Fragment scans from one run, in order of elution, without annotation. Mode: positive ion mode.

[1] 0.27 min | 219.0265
62.9820 (4%)
80.9479 (4%)
82.9450 (100%)
84.9599 (2%)
86.9930 (1%)
87.9769 (1%)
90.9765 (26%)
98.9191 (1%)
98.9752 (6%)
116.9859 (5%)
134.9960 (4%)
159.0504 (21%)
162.0504 (3%)
177.0609 (17%)
195.0213 (1%)

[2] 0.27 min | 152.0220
56.9652 (8%)
82.9449 (30%)
86.9929 (11%)
100.0240 (77%)
101.0247 (10%)
102.0214 (14%)
105.0032 (44%)
106.0041 (12%)
110.9749 (12%)
118.0347 (19%)
124.0375 (10%)
128.0190 (100%)
128.9859 (20%)
129.0200 (39%)
134.0599 (35%)
146.0295 (16%)
146.9963 (43%)
152.0216 (11%)

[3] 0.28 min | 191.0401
62.9821 (5%)
80.9480 (2%)
173.0296 (23%)
191.0401 (100%)

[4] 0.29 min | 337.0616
62.9821 (3%)
80.9479 (2%)
132.0031 (18%)
138.0524 (7%)
146.0187 (7%)
160.0344 (4%)
164.0293 (4%)
175.0453 (10%)
178.0085 (6%)
189.0609 (2%)
203.0764 (17%)
204.0242 (30%)
217.0559 (7%)
221.0523 (2%)
221.0872 (6%)
233.0506 (7%)
235.0660 (2%)
247.0661 (7%)
261.0457 (3%)
265.0645 (2%)
279.0558 (18%)
337.0613 (100%)

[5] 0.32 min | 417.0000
58.9923 (1%)
62.9821 (2%)
80.9479 (9%)
83.8813 (1%)
96.9218 (2%)
127.8878 (1%)
132.0028 (2%)
135.9123 (2%)
199.9902 (33%)
231.7664 (2%)
255.0326 (13%)
261.1943 (2%)
269.0488 (7%)
323.0189 (7%)
330.8288 (2%)
337.0356 (4%)
353.0318 (3%)
359.0427 (10%)
381.0252 (100%)
382.0287 (3%)

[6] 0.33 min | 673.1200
91.9967 (1%)
132.0032 (2%)
138.0519 (2%)
178.0082 (2%)
199.9906 (9%)
203.0769 (3%)
204.0242 (8%)
217.0564 (2%)
233.0505 (1%)
247.0671 (2%)
255.0332 (2%)
257.0750 (2%)
279.0557 (6%)
315.0793 (65%)
316.0846 (3%)
323.0186 (2%)
337.0615 (100%)
338.0656 (5%)
359.0448 (2%)
381.0249 (39%)
416.2612 (2%)
562.4675 (2%)

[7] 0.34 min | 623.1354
56.9652 (5%)
125.1069 (1%)
164.0230 (1%)
191.0398 (1%)
199.0746 (6%)
201.0535 (1%)
217.0859 (3%)
225.0336 (1%)
225.0545 (17%)
231.0654 (1%)
243.0649 (20%)
251.0336 (2%)
261.0760 (5%)
269.0437 (12%)
287.0542 (44%)
288.0584 (2%)
305.0651 (20%)
331.0443 (100%)
332.0469 (6%)
349.0531 (6%)

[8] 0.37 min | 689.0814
69.9381 (1%)
74.9716 (2%)
123.8358 (2%)
137.8803 (2%)
182.0425 (4%)
272.8095 (2%)
315.0793 (100%)
316.0821 (3%)
353.0334 (10%)
396.9932 (11%)
582.8486 (2%)

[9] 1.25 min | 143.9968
56.9652 (1%)
78.9972 (4%)
84.9378 (1%)
84.9597 (100%)
97.0076 (17%)
98.0960 (1%)
102.0127 (2%)
102.9479 (2%)
102.9701 (22%)
120.0235 (43%)
120.9807 (11%)
121.0267 (1%)
122.0191 (47%)
134.0113 (1%)

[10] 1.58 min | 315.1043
55.9172 (18%)
65.0680 (22%)
216.1229 (100%)

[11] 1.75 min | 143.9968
56.9652 (1%)
71.9520 (2%)
78.9973 (4%)
84.9597 (100%)
97.0075 (22%)
98.0961 (1%)
102.0128 (3%)
102.9702 (25%)
120.0235 (54%)
120.9808 (12%)
122.0192 (52%)

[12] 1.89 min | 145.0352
78.9972 (1%)
84.9597 (14%)
97.0076 (10%)
99.0438 (1%)
102.9702 (3%)
104.0086 (1%)
120.0237 (2%)
121.9661 (1%)
122.0192 (100%)
145.0353 (2%)

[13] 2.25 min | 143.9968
56.9652 (1%)
60.9581 (2%)
78.9968 (4%)
79.0180 (6%)
84.9597 (100%)
88.0231 (5%)
97.0074 (32%)
98.0600 (1%)
98.0966 (1%)
99.9364 (1%)
102.0132 (4%)
102.9702 (24%)
120.0235 (79%)
120.9808 (12%)
121.0267 (2%)
121.9663 (2%)
122.0191 (79%)
143.9964 (1%)

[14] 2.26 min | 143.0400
60.9580 (3%)
78.9971 (5%)
84.9597 (55%)
97.0075 (25%)
102.0129 (6%)
102.9701 (14%)
120.0235 (100%)
120.9803 (5%)

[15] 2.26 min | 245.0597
80.0798 (6%)
97.8756 (6%)
129.9923 (6%)
181.0170 (36%)
184.0034 (12%)
199.0277 (100%)
217.0376 (7%)

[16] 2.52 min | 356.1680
55.9608 (2%)
166.0421 (4%)
208.1450 (4%)
330.0253 (4%)
341.1912 (3%)
356.1700 (100%)

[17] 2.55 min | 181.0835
56.9652 (89%)
97.9911 (30%)
116.0019 (40%)
116.9721 (100%)
127.8592 (6%)
134.0120 (31%)
135.0069 (11%)
139.9805 (9%)
139.9889 (19%)
140.0682 (16%)
140.9509 (28%)
148.9617 (10%)

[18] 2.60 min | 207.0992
84.9597 (100%)
101.0305 (3%)
102.9701 (28%)
111.1508 (3%)
120.9806 (7%)
125.9859 (7%)
135.8236 (3%)
143.9967 (48%)
149.0598 (7%)
207.0989 (94%)

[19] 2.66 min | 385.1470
182.8775 (3%)
220.1327 (17%)
238.7507 (3%)
248.7662 (3%)
309.9682 (3%)
385.1473 (100%)

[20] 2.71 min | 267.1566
58.8966 (2%)
117.0569 (22%)
135.9050 (3%)
143.0726 (15%)
169.0522 (3%)
225.9682 (48%)
267.1562 (100%)

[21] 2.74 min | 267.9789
51.0213 (2%)
52.9225 (2%)
59.9980 (3%)
117.0571 (37%)
143.0730 (24%)
145.0520 (5%)
197.9734 (3%)
223.9906 (3%)
225.9685 (100%)
267.9789 (25%)

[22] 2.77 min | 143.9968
56.9652 (2%)
60.9581 (5%)
60.9870 (1%)
71.9520 (2%)
78.9972 (6%)
79.0181 (5%)
84.9598 (100%)
88.0229 (1%)
97.0075 (34%)
98.0964 (2%)
102.0131 (4%)
102.9702 (21%)
104.0085 (1%)
120.0235 (74%)
120.9806 (10%)
121.0267 (2%)
121.9659 (2%)
122.0191 (96%)
134.0127 (2%)
137.9693 (1%)

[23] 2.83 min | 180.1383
56.9652 (100%)
97.9913 (37%)
116.0018 (39%)
116.9719 (20%)
121.1013 (2%)
123.0675 (4%)
134.0123 (27%)
140.0677 (2%)
148.9615 (3%)
166.0774 (3%)
180.1381 (100%)

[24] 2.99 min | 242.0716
74.0359 (5%)
159.0656 (32%)
179.0023 (7%)
181.0470 (78%)
182.0521 (7%)
197.0119 (100%)
215.0225 (36%)
242.0714 (11%)

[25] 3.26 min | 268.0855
166.1275 (8%)
227.0577 (46%)
245.0689 (100%)
263.0800 (43%)

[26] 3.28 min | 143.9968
56.9651 (2%)
60.9580 (5%)
78.9970 (5%)
79.0179 (5%)
84.9597 (87%)
88.0232 (6%)
90.0282 (1%)
97.0075 (28%)
98.0964 (2%)
102.0129 (3%)
102.9701 (21%)
104.0090 (2%)
120.0234 (64%)
120.9647 (1%)
120.9805 (9%)
121.0272 (1%)
121.9659 (4%)
122.0190 (100%)
134.0119 (2%)
143.9968 (1%)

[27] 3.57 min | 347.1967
85.0284 (26%)
95.0490 (9%)
113.0600 (11%)
160.9565 (6%)
195.1989 (6%)
315.1701 (9%)
347.1957 (100%)

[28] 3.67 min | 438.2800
61.9090 (4%)
245.0438 (4%)
274.2164 (47%)
283.0371 (5%)
287.2917 (5%)
292.2268 (5%)
438.2844 (100%)

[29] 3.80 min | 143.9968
56.9652 (2%)
60.9581 (8%)
70.0125 (1%)
71.9522 (1%)
78.9973 (5%)
79.0180 (23%)
84.9597 (70%)
88.0231 (10%)
97.0075 (23%)
98.0965 (1%)
102.0129 (1%)
102.9702 (20%)
120.0234 (49%)
120.9807 (8%)
121.9658 (4%)
122.0191 (100%)
134.0120 (2%)
143.9957 (2%)

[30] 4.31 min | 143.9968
56.9653 (5%)
60.9581 (9%)
62.9295 (1%)
78.9971 (2%)
79.0180 (31%)
84.9597 (73%)
88.0230 (19%)
97.0075 (20%)
102.0125 (2%)
102.9704 (16%)
103.0543 (2%)
104.0083 (1%)
108.0620 (1%)
120.0235 (48%)
120.9810 (10%)
121.9659 (12%)
122.0192 (100%)
134.0128 (2%)

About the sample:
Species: Homo sapiens
MS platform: Q Exactive
Study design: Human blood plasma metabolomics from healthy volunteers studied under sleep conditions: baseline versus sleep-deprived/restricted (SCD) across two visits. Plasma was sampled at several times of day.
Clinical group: healthy baseline
Extract: methanol-water (4:1)
Sampling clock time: 8:05
Time: Visit2
Method: C18 positive mode Q Exactive
Material: blood plasma
Project: ONR Primary - Human-Plasma
Tags: GNPS, metabolomics, sleep, humans
